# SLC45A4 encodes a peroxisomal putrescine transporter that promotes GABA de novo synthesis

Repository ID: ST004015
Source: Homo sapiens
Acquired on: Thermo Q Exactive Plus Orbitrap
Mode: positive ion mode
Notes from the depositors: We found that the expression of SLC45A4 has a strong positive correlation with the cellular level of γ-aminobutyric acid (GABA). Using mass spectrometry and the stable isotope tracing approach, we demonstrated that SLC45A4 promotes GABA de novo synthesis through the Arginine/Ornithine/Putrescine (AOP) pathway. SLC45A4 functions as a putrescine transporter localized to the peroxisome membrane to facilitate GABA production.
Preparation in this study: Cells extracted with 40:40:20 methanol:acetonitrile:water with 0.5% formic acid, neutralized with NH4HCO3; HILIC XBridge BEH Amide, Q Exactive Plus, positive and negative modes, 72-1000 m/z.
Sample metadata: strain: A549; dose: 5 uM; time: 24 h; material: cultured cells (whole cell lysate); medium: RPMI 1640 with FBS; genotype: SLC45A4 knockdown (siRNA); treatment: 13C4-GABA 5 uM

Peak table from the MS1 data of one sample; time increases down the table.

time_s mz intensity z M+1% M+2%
363 336.103 1.1e5 - - -
363 374.092 9.0e4 - - -
363 147.112 8.9e4 - - -
363 309.671 7.7e4 - - -
363 284.163 6.5e4 - - -
363 89.108 6.4e4 - - -
363 145.097 6.1e4 - - -
363 255.706 5.3e4 - - -
363 328.142 5.2e4 - - -
363 240.109 4.5e4 - - -
363 309.169 3.4e4 - - -
363 450.291 3.1e4 - - -
363 119.126 3.1e4 - - -
364 277.061 2.7e5 - - -
364 478.323 1.8e5 - - -
364 314.083 1.5e5 - - -
364 104.071 9.5e4 - - -
364 425.208 8.9e4 - - -
364 398.297 7.9e4 - - -
364 464.307 7.6e4 - - -
364 123.085 3.7e4 - - -
364 455.226 3.5e4 - - -
364 307.062 3.2e4 - - -
364 173.128 3.2e4 - - -
364 211.161 7.3e4 - - -
364 195.152 6.9e4 - - -
364 175.119 5.3e4 - - -
364 393.054 3.6e4 - - -
364 117.087 3.4e4 - - -
365 479.326 4.5e4 - - -
365 488.046 3.4e4 - - -
365 154.645 2.2e5 2 16 -
365 199.164 1.3e5 - - -
365 112.112 1.2e5 - - -
365 155.643 7.5e4 - - -
365 173.053 7.1e4 - - -
365 141.138 3.5e4 - - -
365 221.042 3.4e4 - - -
365 112.087 3.2e4 - - -
365 120.056 3.2e4 - - -
